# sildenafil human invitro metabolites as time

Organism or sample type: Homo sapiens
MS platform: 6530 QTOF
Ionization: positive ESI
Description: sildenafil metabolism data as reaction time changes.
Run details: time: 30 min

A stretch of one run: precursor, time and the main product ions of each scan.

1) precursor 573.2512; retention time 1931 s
  [573.2500:100]
  [502.2270:2]
  [501.2324:14]
  [485.1974:2]
  [345.1277:1]
  [344.1418:6]
  [343.1378:31]
  [312.1513:2]
  [290.1277:3]
  [289.1397:2]
  [272.1136:5]
  [271.1105:7]
  [255.1084:2]
  [253.1104:2]
  [191.1054:2]
  [153.0473:1]
  [147.0779:2]
  [136.0542:2]

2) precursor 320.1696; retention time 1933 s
  [222.1303:14]
  [220.9171:40]
  [220.1157:7]
  [202.9038:8]
  [186.9057:8]
  [181.0668:6]
  [181.0249:19]
  [178.9799:10]
  [147.0872:13]
  [130.9043:16]
  [125.0582:41]
  [118.0885:10]
  [113.0577:29]
  [111.8634:10]
  [108.0559:16]
  [105.0647:36]
  [100.9220:25]
  [100.0470:100]

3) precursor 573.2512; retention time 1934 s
  [573.2495:100]
  [502.2413:4]
  [501.2307:14]
  [486.2086:1]
  [485.1971:1]
  [345.1378:2]
  [344.1375:4]
  [344.0521:1]
  [343.1358:28]
  [339.7771:1]
  [308.9926:1]
  [271.1141:1]
  [268.9560:1]
  [251.0871:1]
  [246.0928:1]
  [226.1479:1]
  [131.0682:1]
  [100.0438:1]

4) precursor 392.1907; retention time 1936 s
  [275.8083:11]
  [270.7961:27]
  [239.9715:11]
  [232.8681:13]
  [218.1084:10]
  [212.0915:31]
  [207.1064:8]
  [184.1173:27]
  [180.9260:11]
  [161.0996:10]
  [160.8557:9]
  [140.9122:13]
  [125.0658:10]
  [109.1015:41]
  [105.0652:14]
  [100.1267:12]
  [100.0948:9]
  [100.0480:100]

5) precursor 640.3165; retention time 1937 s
  [595.2593:10]
  [589.3021:7]
  [586.0831:6]
  [574.3580:13]
  [573.2263:12]
  [567.1520:5]
  [563.3708:11]
  [555.8407:10]
  [516.2406:7]
  [510.8525:9]
  [471.1059:10]
  [468.1858:8]
  [427.3847:6]
  [377.1271:24]
  [339.1038:6]
  [267.1248:6]
  [257.0961:8]
  [100.0474:100]

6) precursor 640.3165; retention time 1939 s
  [623.7367:8]
  [585.2509:9]
  [567.1526:9]
  [563.3574:8]
  [405.0596:6]
  [366.8019:6]
  [358.9653:9]
  [340.0793:28]
  [242.1236:22]
  [209.0276:15]
  [146.1073:5]
  [144.0886:12]
  [143.0901:5]
  [143.0664:7]
  [136.0591:36]
  [106.0445:10]
  [101.1052:5]
  [100.0467:100]

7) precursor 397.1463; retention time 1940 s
  [275.2078:9]
  [275.1448:33]
  [258.8611:32]
  [232.8689:10]
  [215.8602:21]
  [213.1254:35]
  [208.1832:8]
  [208.1215:14]
  [200.8754:11]
  [195.0527:9]
  [194.9456:14]
  [178.9491:39]
  [177.1326:29]
  [149.0245:21]
  [147.1022:13]
  [130.9802:16]
  [116.0408:100]
  [101.0698:21]

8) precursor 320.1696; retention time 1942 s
  [239.9558:7]
  [223.8555:6]
  [220.9315:21]
  [202.9031:15]
  [154.0743:15]
  [153.0788:7]
  [152.9071:9]
  [145.0173:9]
  [144.9249:12]
  [135.8945:21]
  [133.0825:8]
  [122.9360:7]
  [121.0835:12]
  [121.0622:17]
  [110.9792:9]
  [107.0488:33]
  [100.9393:18]
  [100.0485:100]

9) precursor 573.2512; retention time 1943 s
  [573.2499:100]
  [567.4437:2]
  [502.2250:2]
  [501.2249:20]
  [495.3085:2]
  [485.1969:5]
  [475.1834:5]
  [427.2162:2]
  [397.1740:2]
  [388.0349:2]
  [344.1407:9]
  [343.1362:28]
  [292.8713:2]
  [276.1585:2]
  [271.1138:3]
  [253.1017:2]
  [170.1203:3]
  [165.0653:3]

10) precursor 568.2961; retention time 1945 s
  [510.2381:2]
  [454.1357:2]
  [387.9861:1]
  [385.1602:1]
  [378.7940:2]
  [346.8573:1]
  [325.1146:2]
  [300.8581:2]
  [223.0546:1]
  [219.0594:2]
  [191.9633:1]
  [178.0945:3]
  [166.1232:3]
  [143.0686:12]
  [117.0730:1]
  [101.0478:11]
  [100.1263:2]
  [100.0481:100]

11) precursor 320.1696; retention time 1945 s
  [232.9037:14]
  [232.8608:18]
  [222.1374:17]
  [204.9230:26]
  [202.9096:37]
  [191.0833:94]
  [180.9068:34]
  [163.0355:32]
  [160.9904:63]
  [143.0835:14]
  [132.9093:29]
  [125.0602:26]
  [121.1008:23]
  [118.9172:40]
  [115.0474:19]
  [105.0244:27]
  [103.9540:18]
  [100.0511:100]

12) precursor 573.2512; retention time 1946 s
  [573.2487:100]
  [502.2335:3]
  [501.2266:24]
  [500.5390:2]
  [429.1928:4]
  [346.1659:1]
  [345.1297:2]
  [344.1423:5]
  [343.8986:1]
  [343.2240:2]
  [343.1346:38]
  [325.1149:2]
  [275.8489:1]
  [271.1148:7]
  [253.1132:3]
  [239.0912:3]
  [175.0063:1]
  [123.0363:2]

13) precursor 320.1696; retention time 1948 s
  [246.8893:6]
  [224.0873:6]
  [221.8509:11]
  [203.1614:7]
  [203.1160:16]
  [202.9086:20]
  [198.9272:20]
  [178.9129:7]
  [174.1317:19]
  [153.0680:18]
  [149.0242:9]
  [147.1072:15]
  [135.8857:5]
  [130.8824:10]
  [125.0668:13]
  [102.8748:5]
  [101.0452:7]
  [100.0493:100]

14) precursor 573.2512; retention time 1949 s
  [573.2509:100]
  [570.9080:1]
  [503.2500:1]
  [502.2281:4]
  [501.8411:1]
  [501.2252:10]
  [486.2085:3]
  [485.4603:2]
  [485.2037:2]
  [350.7155:6]
  [346.7587:2]
  [345.1310:1]
  [344.1412:4]
  [343.1352:29]
  [341.1201:2]
  [319.1339:2]
  [271.1142:4]
  [253.0948:1]

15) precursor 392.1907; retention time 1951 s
  [333.9163:16]
  [292.8377:16]
  [220.1306:12]
  [215.1398:22]
  [214.0473:8]
  [214.0078:7]
  [199.1578:12]
  [195.0602:13]
  [189.0893:14]
  [186.9053:20]
  [172.1123:15]
  [169.1105:18]
  [156.0818:6]
  [156.0407:38]
  [150.9072:46]
  [142.9527:26]
  [108.0418:22]
  [100.0446:100]

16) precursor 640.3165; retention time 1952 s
  [583.2059:14]
  [574.2095:7]
  [573.2536:7]
  [444.8278:13]
  [430.9742:14]
  [418.2383:5]
  [417.1885:7]
  [243.1079:7]
  [219.0580:8]
  [211.1346:8]
  [180.0338:7]
  [173.0925:10]
  [167.0604:10]
  [161.1291:8]
  [151.0725:13]
  [143.0756:6]
  [102.0528:15]
  [100.0453:100]

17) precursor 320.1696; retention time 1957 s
  [220.9167:29]
  [202.9068:11]
  [189.0490:17]
  [178.0060:17]
  [177.9543:10]
  [171.0589:7]
  [153.0158:5]
  [149.0630:5]
  [149.0279:8]
  [128.9623:29]
  [127.9717:17]
  [118.0524:10]
  [116.9879:29]
  [114.9838:9]
  [105.0738:18]
  [101.0529:60]
  [100.1109:8]
  [100.0451:100]

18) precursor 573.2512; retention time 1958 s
  [573.2493:100]
  [507.8539:2]
  [502.2444:2]
  [501.2305:10]
  [462.2028:2]
  [457.2066:4]
  [429.2196:2]
  [413.1610:3]
  [387.1117:2]
  [344.1363:7]
  [343.1346:32]
  [326.1007:2]
  [311.1284:2]
  [232.8747:3]
  [185.0581:2]
  [147.0772:2]
  [121.1022:2]
  [102.0462:2]

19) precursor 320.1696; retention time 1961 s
  [244.8894:50]
  [210.1352:37]
  [205.1031:23]
  [202.9081:16]
  [195.1307:19]
  [175.1111:16]
  [171.0648:24]
  [168.9222:38]
  [150.0232:13]
  [149.0536:26]
  [140.9469:25]
  [132.9693:18]
  [128.9902:28]
  [128.0573:20]
  [125.0638:11]
  [123.0156:32]
  [108.0475:29]
  [100.0470:100]

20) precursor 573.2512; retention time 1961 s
  [573.2512:100]
  [506.3894:2]
  [502.2308:6]
  [501.2278:9]
  [485.2083:3]
  [430.2090:3]
  [411.0182:1]
  [345.7830:1]
  [344.1367:6]
  [343.1338:24]
  [338.1154:3]
  [325.1241:3]
  [273.0749:2]
  [271.1121:6]
  [239.0947:3]
  [227.0855:2]
  [199.0730:3]
  [130.0674:3]

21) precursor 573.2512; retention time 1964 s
  [573.2521:100]
  [502.2319:6]
  [501.2272:9]
  [485.2284:2]
  [485.1718:3]
  [458.2074:2]
  [417.1871:2]
  [413.1736:2]
  [345.1367:3]
  [344.1384:7]
  [343.1378:36]
  [325.1241:3]
  [289.1477:3]
  [271.1053:5]
  [253.1045:3]
  [224.0990:2]
  [209.0910:2]
  [168.0717:2]

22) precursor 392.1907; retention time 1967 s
  [315.2432:7]
  [282.8656:15]
  [249.8620:11]
  [244.1669:27]
  [242.9568:25]
  [239.1005:7]
  [232.8696:20]
  [228.1579:12]
  [207.1162:13]
  [198.8773:32]
  [176.0783:8]
  [164.9035:8]
  [158.8847:8]
  [158.1215:7]
  [136.9257:13]
  [115.0122:33]
  [101.0500:10]
  [100.0501:100]

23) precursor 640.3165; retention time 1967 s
  [575.2263:8]
  [573.2553:36]
  [557.2136:10]
  [505.1135:11]
  [486.2458:15]
  [485.2101:12]
  [424.1927:21]
  [393.2405:10]
  [303.0430:10]
  [191.0688:18]
  [187.1125:10]
  [187.0796:14]
  [169.1084:17]
  [167.1011:8]
  [167.0664:27]
  [136.0623:20]
  [102.0481:18]
  [100.0490:100]

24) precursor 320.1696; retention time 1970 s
  [262.8531:3]
  [258.8239:6]
  [209.8745:3]
  [203.0347:7]
  [192.8365:10]
  [190.8592:9]
  [189.0462:4]
  [186.0814:8]
  [176.9820:4]
  [176.9491:8]
  [155.0847:3]
  [146.0893:14]
  [131.0720:13]
  [119.9184:7]
  [119.0847:13]
  [103.0502:17]
  [101.0027:3]
  [100.0462:100]

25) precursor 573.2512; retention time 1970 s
  [573.2511:100]
  [567.2856:2]
  [502.2374:6]
  [501.2258:16]
  [485.1990:2]
  [374.9677:1]
  [344.1349:5]
  [343.1358:29]
  [342.9629:3]
  [325.1230:2]
  [308.9109:2]
  [289.1257:2]
  [271.1068:5]
  [254.1032:3]
  [253.1136:2]
  [214.9227:2]
  [188.1422:3]
  [138.0318:1]

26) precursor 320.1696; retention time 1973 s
  [278.7489:45]
  [204.9363:23]
  [202.9095:38]
  [176.9069:23]
  [172.9260:22]
  [149.0571:20]
  [144.9140:49]
  [143.0318:16]
  [126.0574:100]
  [125.0533:76]
  [123.0771:50]
  [121.0210:16]
  [116.9601:21]
  [105.0640:24]
  [101.0580:49]
  [100.9678:29]
  [100.9497:33]
  [100.0445:78]

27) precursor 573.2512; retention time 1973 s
  [573.2510:100]
  [503.2493:1]
  [502.2210:3]
  [501.2290:11]
  [485.1977:3]
  [451.8476:2]
  [430.2131:2]
  [429.1987:3]
  [344.1432:10]
  [343.8842:1]
  [343.1369:26]
  [326.1181:2]
  [325.1326:5]
  [303.0907:2]
  [297.1178:2]
  [289.8268:3]
  [253.1030:3]
  [105.0662:2]

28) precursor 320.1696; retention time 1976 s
  [263.1572:14]
  [254.8355:15]
  [250.1488:13]
  [204.8289:6]
  [203.9906:7]
  [202.9067:10]
  [171.0605:9]
  [149.0175:9]
  [128.9353:11]
  [125.0940:5]
  [125.0562:7]
  [123.0636:8]
  [122.0633:16]
  [121.0433:11]
  [118.9231:9]
  [109.0970:10]
  [101.0489:7]
  [100.0485:100]

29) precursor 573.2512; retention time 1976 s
  [573.2498:100]
  [546.2031:1]
  [502.2156:2]
  [501.2350:14]
  [485.1967:3]
  [457.2027:2]
  [420.7490:2]
  [376.8218:2]
  [344.1407:4]
  [343.1346:37]
  [271.1128:5]
  [254.0976:2]
  [227.0828:5]
  [155.0741:1]
  [153.0528:2]
  [131.0397:2]
  [115.0720:2]
  [107.0839:2]

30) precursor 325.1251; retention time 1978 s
  [297.0887:20]
  [280.1312:18]
  [275.1321:12]
  [252.1161:20]
  [214.8682:15]
  [202.9079:27]
  [200.9225:15]
  [191.9772:22]
  [157.0952:26]
  [151.8672:14]
  [151.0385:37]
  [147.9006:31]
  [147.1170:65]
  [143.0895:25]
  [142.0757:38]
  [130.9583:23]
  [128.9375:28]
  [122.1118:100]

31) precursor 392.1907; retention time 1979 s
  [382.6964:6]
  [378.3234:4]
  [335.2824:4]
  [293.0785:7]
  [258.8579:17]
  [221.0864:29]
  [217.1149:16]
  [199.0657:19]
  [176.0853:5]
  [174.8698:15]
  [164.0555:9]
  [153.0669:13]
  [152.8916:12]
  [140.9140:7]
  [128.9503:17]
  [100.9955:18]
  [100.0474:100]
  [100.0009:4]

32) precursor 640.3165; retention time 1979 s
  [585.2425:18]
  [582.9225:7]
  [575.7026:10]
  [573.2383:34]
  [501.2181:19]
  [443.2630:7]
  [433.7823:25]
  [413.1889:11]
  [410.0260:9]
  [345.1061:9]
  [280.8284:13]
  [278.1412:7]
  [276.8870:9]
  [255.1675:12]
  [169.0730:22]
  [165.9050:6]
  [101.0460:10]
  [100.0466:100]

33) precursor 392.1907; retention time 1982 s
  [290.8490:14]
  [288.7918:16]
  [235.1404:12]
  [214.8636:10]
  [202.0449:10]
  [192.8562:22]
  [190.8442:13]
  [188.0730:26]
  [187.9164:8]
  [167.9770:17]
  [156.8851:28]
  [155.0322:27]
  [154.9838:15]
  [153.0249:26]
  [145.0841:8]
  [136.0533:9]
  [121.0978:10]
  [100.0458:100]

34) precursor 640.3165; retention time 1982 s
  [585.2442:9]
  [574.2495:12]
  [395.0495:17]
  [377.1697:10]
  [363.8140:9]
  [277.1166:32]
  [254.1002:15]
  [225.1597:7]
  [217.0362:11]
  [205.1004:8]
  [203.0260:22]
  [159.0838:8]
  [133.0782:10]
  [129.1035:34]
  [109.1025:12]
  [106.0690:24]
  [102.0167:7]
  [100.0444:100]

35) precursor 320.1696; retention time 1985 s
  [290.3562:31]
  [190.8681:22]
  [178.9459:16]
  [176.9643:9]
  [176.0675:15]
  [158.9284:17]
  [156.8919:10]
  [147.0682:25]
  [134.8922:15]
  [128.9603:12]
  [125.0549:11]
  [114.9919:5]
  [107.0870:9]
  [101.0478:12]
  [100.9947:10]
  [100.1167:6]
  [100.0480:100]
  [100.0104:7]

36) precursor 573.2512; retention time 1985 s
  [573.2518:100]
  [530.2065:1]
  [529.2188:2]
  [515.2101:2]
  [502.2337:2]
  [501.2212:9]
  [460.1602:2]
  [407.7560:2]
  [368.1749:2]
  [354.7874:1]
  [344.1425:7]
  [343.1372:27]
  [325.1320:2]
  [279.1546:2]
  [271.1121:10]
  [215.1411:2]
  [209.0783:2]
  [177.0929:3]

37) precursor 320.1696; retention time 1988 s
  [235.0638:4]
  [214.8582:17]
  [209.8514:14]
  [202.9107:11]
  [188.9093:7]
  [172.8789:26]
  [154.1012:10]
  [147.9877:5]
  [145.0961:15]
  [133.9208:15]
  [125.0568:4]
  [109.0725:24]
  [103.0714:3]
  [103.0058:41]
  [101.0516:8]
  [100.9626:4]
  [100.1344:3]
  [100.0455:100]

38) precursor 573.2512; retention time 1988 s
  [573.2495:100]
  [505.2286:1]
  [502.2350:4]
  [501.2286:16]
  [485.1864:3]
  [414.1870:2]
  [413.1608:2]
  [412.9943:1]
  [345.1311:3]
  [344.1348:8]
  [343.1354:28]
  [325.1213:2]
  [297.8846:2]
  [269.1016:1]
  [253.0964:2]
  [250.0689:2]
  [148.0737:3]
  [102.0572:2]

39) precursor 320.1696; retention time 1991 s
  [220.9275:5]
  [216.8993:3]
  [205.9208:2]
  [205.8777:12]
  [205.0265:7]
  [204.0275:2]
  [188.8553:3]
  [176.9257:2]
  [166.7939:8]
  [147.0831:12]
  [142.1042:2]
  [134.9838:5]
  [115.0713:9]
  [112.9446:2]
  [110.9733:12]
  [104.8516:2]
  [100.1016:10]
  [100.0473:100]

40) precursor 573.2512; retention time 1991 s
  [573.2508:100]
  [502.2433:5]
  [501.2279:18]
  [475.2057:4]
  [455.7647:2]
  [413.1954:4]
  [384.7921:4]
  [364.8400:3]
  [344.1396:7]
  [343.1338:33]
  [331.1418:3]
  [325.1290:3]
  [271.1150:4]
  [253.0997:3]
  [249.0383:4]
  [236.0667:2]
  [187.0678:2]
  [113.0549:3]

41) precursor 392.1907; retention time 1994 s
  [303.0665:13]
  [261.9044:17]
  [256.8203:36]
  [254.0445:13]
  [241.1205:20]
  [216.9143:12]
  [200.8950:29]
  [196.0978:43]
  [172.9252:31]
  [172.8880:100]
  [169.1030:16]
  [168.0317:14]
  [130.8945:12]
  [123.0618:23]
  [115.0737:16]
  [114.9439:36]
  [109.0581:28]
  [100.0462:56]

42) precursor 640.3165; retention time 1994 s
  [623.2003:12]
  [574.2665:8]
  [573.2515:17]
  [539.2442:9]
  [461.1210:8]
  [433.1091:9]
  [409.1380:8]
  [357.1766:18]
  [347.7973:10]
  [329.1131:31]
  [272.9629:15]
  [211.1380:8]
  [174.1125:17]
  [167.1041:12]
  [136.0637:11]
  [124.0486:10]
  [123.0843:25]
  [100.0462:100]

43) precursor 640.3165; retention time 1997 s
  [574.2547:12]
  [573.2491:39]
  [563.3571:45]
  [525.1871:19]
  [499.2194:21]
  [469.1599:24]
  [376.7755:13]
  [358.1648:22]
  [329.1243:12]
  [325.1089:36]
  [273.1083:26]
  [253.1478:15]
  [240.0915:61]
  [238.1555:17]
  [202.1042:29]
  [155.0665:28]
  [120.0805:31]
  [100.0493:100]

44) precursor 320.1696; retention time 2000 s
  [249.0447:11]
  [215.7997:6]
  [203.0231:10]
  [202.9099:13]
  [190.9048:28]
  [182.9041:11]
  [174.8769:22]
  [171.0631:21]
  [162.8331:16]
  [158.0975:38]
  [145.9028:8]
  [121.0939:24]
  [107.0507:24]
  [102.0504:34]
  [100.9871:48]
  [100.9281:16]
  [100.1168:8]
  [100.0469:100]

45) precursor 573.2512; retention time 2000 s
  [573.2488:100]
  [502.7517:2]
  [502.2372:4]
  [501.2330:10]
  [485.1931:1]
  [458.1949:2]
  [438.1749:4]
  [404.1985:2]
  [344.1383:9]
  [343.2764:1]
  [343.1315:25]
  [316.0606:2]
  [271.1153:3]
  [253.0986:2]
  [198.9346:2]
  [140.0708:2]
  [133.0845:2]
  [129.1030:5]

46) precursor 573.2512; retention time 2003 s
  [573.2505:100]
  [503.2371:2]
  [502.2301:4]
  [501.2281:8]
  [455.1856:2]
  [430.2077:1]
  [413.1736:3]
  [344.1440:7]
  [343.2306:1]
  [343.1326:31]
  [325.1206:2]
  [318.1673:2]
  [272.1214:1]
  [271.1147:4]
  [253.0977:1]
  [222.0847:2]
  [167.0774:3]
  [143.1049:3]

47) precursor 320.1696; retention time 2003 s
  [222.0948:17]
  [202.9061:21]
  [191.0514:10]
  [183.9056:9]
  [176.9472:14]
  [176.8806:16]
  [172.9362:13]
  [157.0235:32]
  [154.0882:24]
  [145.0051:33]
  [142.0222:22]
  [141.0688:20]
  [132.9355:24]
  [125.0572:25]
  [116.9214:36]
  [109.9659:9]
  [107.0485:7]
  [100.0460:100]

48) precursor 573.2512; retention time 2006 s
  [573.2507:100]
  [502.2303:5]
  [501.2383:19]
  [485.1982:2]
  [475.2185:1]
  [429.2049:2]
  [406.0456:2]
  [345.1324:2]
  [344.1344:5]
  [343.1344:28]
  [325.1251:4]
  [295.0854:3]
  [289.1158:2]
  [271.1099:3]
  [254.1010:3]
  [253.1089:4]
  [129.1052:1]
  [119.0868:2]

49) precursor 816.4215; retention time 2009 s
  [476.2599:23]
  [423.1932:19]
  [384.2112:21]
  [382.1296:15]
  [208.0918:17]
  [169.1342:15]
  [159.0913:34]
  [155.0826:21]
  [143.0705:19]
  [136.0766:46]
  [130.0638:18]
  [129.1005:72]
  [120.0808:36]
  [110.0730:18]
  [104.0558:22]
  [102.0553:37]
  [101.0693:45]
  [100.0476:100]

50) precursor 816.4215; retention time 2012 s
  [498.8187:9]
  [254.1283:8]
  [227.1214:10]
  [205.1281:11]
  [157.1311:9]
  [155.0788:10]
  [152.1423:10]
  [143.0718:32]
  [136.0743:26]
  [131.0795:9]
  [130.0629:9]
  [129.1026:31]
  [120.0804:37]
  [117.0610:10]
  [110.0696:33]
  [102.0599:9]
  [101.0463:11]
  [100.0472:100]

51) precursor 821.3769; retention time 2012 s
  [821.3754:100]
  [750.3623:1]
  [749.3571:2]
  [591.2620:2]
  [501.2351:1]
  [343.1318:2]
  [329.1605:1]
  [271.1242:1]
  [256.1061:1]
  [187.1383:1]
  [183.1239:1]
  [169.1339:1]
  [167.0822:1]
  [159.0927:2]
  [136.0754:1]
  [129.1002:2]
  [120.0782:3]
  [102.0581:1]

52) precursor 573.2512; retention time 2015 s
  [573.2501:100]
  [503.2325:1]
  [502.2338:5]
  [501.2322:14]
  [486.1854:1]
  [485.1989:2]
  [429.2068:1]
  [345.1476:1]
  [344.1374:9]
  [343.3601:1]
  [343.1344:36]
  [325.1283:1]
  [289.1204:1]
  [272.1172:1]
  [271.1143:5]
  [253.1002:2]
  [185.8967:1]
  [113.0590:1]

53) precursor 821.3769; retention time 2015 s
  [821.3766:100]
  [750.3508:1]
  [749.3529:1]
  [592.2628:1]
  [591.2593:2]
  [502.2452:1]
  [501.2316:1]
  [343.1364:2]
  [129.1011:1]
  [115.0832:1]

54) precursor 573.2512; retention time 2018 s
  [573.2509:100]
  [503.2458:1]
  [502.2298:4]
  [501.2306:13]
  [486.1941:1]
  [485.1973:2]
  [457.2043:1]
  [429.2095:1]
  [413.1754:1]
  [345.1425:1]
  [344.1376:6]
  [343.1351:34]
  [325.1303:1]
  [289.1209:1]
  [272.1205:1]
  [271.1144:6]
  [253.1009:2]
  [100.0459:1]

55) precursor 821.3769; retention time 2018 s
  [821.3760:100]
  [750.3760:1]
  [749.3482:2]
  [591.2660:2]
  [501.2315:2]
  [344.1389:1]
  [343.1345:2]
  [136.0716:1]
  [129.0999:1]
  [120.0792:1]

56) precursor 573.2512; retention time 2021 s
  [573.2510:100]
  [503.2368:1]
  [502.2315:3]
  [501.2280:12]
  [486.2063:1]
  [485.1936:2]
  [457.2053:1]
  [429.1954:1]
  [413.1819:1]
  [345.1371:1]
  [344.1372:5]
  [343.1346:28]
  [325.1251:2]
  [272.1166:1]
  [271.1129:4]
  [253.1063:2]

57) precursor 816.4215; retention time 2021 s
  [539.2144:4]
  [449.2576:6]
  [405.1528:5]
  [393.1556:4]
  [347.1736:4]
  [257.1213:4]
  [232.1193:5]
  [231.1182:3]
  [161.0787:4]
  [147.0983:4]
  [143.0681:19]
  [130.0675:4]
  [120.0795:11]
  [117.0933:4]
  [117.0577:7]
  [113.0573:5]
  [101.0486:13]
  [100.0467:100]

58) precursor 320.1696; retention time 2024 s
  [306.0970:13]
  [304.1366:13]
  [290.0891:25]
  [271.1492:15]
  [225.1294:12]
  [225.0719:12]
  [165.0611:11]
  [160.1247:24]
  [131.0432:21]
  [129.0674:13]
  [125.0599:15]
  [117.0698:16]
  [116.0570:20]
  [111.0808:15]
  [107.0821:36]
  [105.0738:22]
  [101.0472:30]
  [100.0460:100]

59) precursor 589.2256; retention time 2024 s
  [489.2722:66]
  [423.1747:58]
  [406.1204:58]
  [367.1101:98]
  [343.1304:59]
  [326.1384:77]
  [317.1463:63]
  [284.0988:59]
  [271.1421:68]
  [255.1354:84]
  [249.1617:70]
  [227.1263:63]
  [185.0984:88]
  [175.1012:56]
  [146.1167:86]
  [135.0492:67]
  [133.0802:92]
  [127.0764:100]

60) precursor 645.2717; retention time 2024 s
  [645.2708:100]
  [576.2590:3]
  [575.2621:4]
  [574.2510:28]
  [573.9484:2]
  [573.2484:76]
  [501.2252:5]
  [415.1557:7]
  [345.1511:2]
  [344.1412:7]
  [343.1365:47]
  [326.1265:8]
  [325.1250:23]
  [252.0847:2]
  [175.0710:2]
  [171.0930:5]
  [133.0892:3]
  [117.0549:2]

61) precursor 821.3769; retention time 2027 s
  [821.3759:100]
  [750.3542:1]
  [749.3530:2]
  [733.3136:1]
  [592.2618:1]
  [591.3400:1]
  [591.2626:2]
  [519.2360:1]
  [501.2208:1]
  [343.1374:3]
  [184.0716:1]
  [113.0577:1]

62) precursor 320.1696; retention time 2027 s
  [220.9058:17]
  [219.1307:20]
  [200.1150:16]
  [182.0955:11]
  [151.0378:10]
  [142.0642:13]
  [136.1128:9]
  [133.1043:8]
  [129.0661:12]
  [128.0564:16]
  [125.0498:11]
  [122.0601:10]
  [109.0623:18]
  [108.0544:11]
  [106.0679:13]
  [101.0462:16]
  [100.9948:11]
  [100.0508:100]

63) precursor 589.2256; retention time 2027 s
  [410.1239:50]
  [341.1400:53]
  [325.1197:100]
  [316.1562:58]
  [315.1063:58]
  [307.2078:84]
  [246.0939:58]
  [187.0805:66]
  [181.1165:93]
  [167.0784:70]
  [149.0496:71]
  [127.0691:60]
  [126.9687:52]
  [116.0693:81]
  [115.0779:50]
  [113.0595:98]
  [109.1004:60]
  [102.0510:62]

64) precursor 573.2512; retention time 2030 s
  [573.2507:100]
  [503.2395:1]
  [502.2290:4]
  [501.2307:13]
  [485.2004:2]
  [457.2059:1]
  [429.2001:1]
  [345.1399:1]
  [344.1389:5]
  [343.1350:27]
  [325.1256:2]
  [289.1333:1]
  [272.1175:1]
  [271.1143:2]
  [254.1022:1]
  [253.1011:1]
  [115.0758:1]

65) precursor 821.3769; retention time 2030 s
  [821.3749:100]
  [751.3555:1]
  [750.3564:1]
  [749.3540:2]
  [592.2566:1]
  [591.2626:3]
  [501.2211:1]
  [343.1357:2]
  [184.0721:3]
  [129.0996:1]

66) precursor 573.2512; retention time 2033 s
  [573.2506:100]
  [503.2414:1]
  [502.2337:4]
  [501.2271:11]
  [486.2006:1]
  [485.1989:2]
  [457.2082:1]
  [429.2052:1]
  [413.1740:1]
  [345.1478:1]
  [344.1382:5]
  [343.1354:31]
  [326.1252:1]
  [325.1234:2]
  [272.1150:1]
  [271.1151:4]
  [253.1023:2]
  [115.0747:1]

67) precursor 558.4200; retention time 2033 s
  [362.0655:7]
  [300.1456:7]
  [275.8962:7]
  [272.1163:7]
  [271.1063:11]
  [249.1604:8]
  [239.0986:12]
  [233.0774:7]
  [215.1210:6]
  [213.1515:9]
  [211.1001:6]
  [174.0665:7]
  [141.0650:10]
  [125.0841:11]
  [125.0540:11]
  [117.0885:100]
  [115.0753:19]
  [102.0950:7]

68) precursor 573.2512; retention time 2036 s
  [573.2509:100]
  [503.2314:1]
  [502.2315:4]
  [501.2295:13]
  [486.2038:1]
  [485.1996:1]
  [457.1988:1]
  [413.1731:1]
  [345.1382:1]
  [344.1385:5]
  [343.1355:30]
  [325.1240:2]
  [289.1231:1]
  [272.1137:1]
  [271.1148:4]
  [253.1031:1]

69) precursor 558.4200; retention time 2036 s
  [248.0600:10]
  [243.2103:11]
  [241.1527:8]
  [191.1111:8]
  [187.1358:8]
  [159.1097:11]
  [159.0694:9]
  [153.0378:10]
  [137.0167:9]
  [136.0788:9]
  [126.9680:8]
  [120.9524:10]
  [118.0936:27]
  [117.0902:100]
  [116.0696:9]
  [115.0751:49]
  [109.0309:11]
  [107.0855:14]

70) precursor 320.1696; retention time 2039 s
  [278.8034:6]
  [247.0373:11]
  [206.1109:11]
  [194.0969:6]
  [178.1248:11]
  [159.0845:7]
  [148.0674:9]
  [144.0950:8]
  [142.0769:6]
  [137.0655:11]
  [133.0998:11]
  [131.0424:11]
  [129.0668:15]
  [120.0799:7]
  [107.0804:9]
  [105.0718:11]
  [101.0512:15]
  [100.0476:100]

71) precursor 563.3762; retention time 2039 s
  [563.3748:100]
  [389.2511:1]
  [311.2895:1]
  [310.2865:2]
  [309.2764:12]
  [282.2736:1]
  [229.1602:1]
  [185.1193:1]
  [185.0898:1]
  [179.1402:1]
  [140.0242:1]
  [127.0785:1]
  [123.1092:1]
  [123.0834:1]
  [121.0970:1]
  [109.0998:1]
  [107.0853:1]
  [100.0455:1]

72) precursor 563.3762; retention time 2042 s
  [563.3762:100]
  [505.3224:1]
  [447.2858:1]
  [349.0212:1]
  [335.1705:1]
  [327.2025:1]
  [311.2929:1]
  [310.2793:4]
  [309.2772:15]
  [227.1661:1]
  [205.0790:1]
  [199.1322:1]
  [197.1270:1]
  [185.1387:1]
  [145.0311:1]
  [127.1077:1]
  [125.0507:1]
  [121.0989:2]

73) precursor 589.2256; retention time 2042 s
  [435.6887:49]
  [432.0857:57]
  [415.2567:46]
  [372.8201:59]
  [344.8185:48]
  [325.1221:88]
  [281.1553:47]
  [240.1124:54]
  [214.9254:44]
  [214.2445:63]
  [193.0980:54]
  [185.0841:50]
  [169.0938:52]
  [157.1081:100]
  [155.0652:80]
  [147.1201:45]
  [123.1192:67]
  [117.0843:47]

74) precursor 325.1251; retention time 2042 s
  [299.1145:47]
  [233.1029:38]
  [184.0840:46]
  [178.0715:33]
  [177.0149:37]
  [173.0545:32]
  [167.0852:45]
  [155.0773:38]
  [153.0703:31]
  [149.0965:56]
  [145.0630:47]
  [144.0860:62]
  [141.0714:100]
  [130.9755:43]
  [128.0646:54]
  [117.0661:53]
  [105.0713:51]
  [102.0630:56]
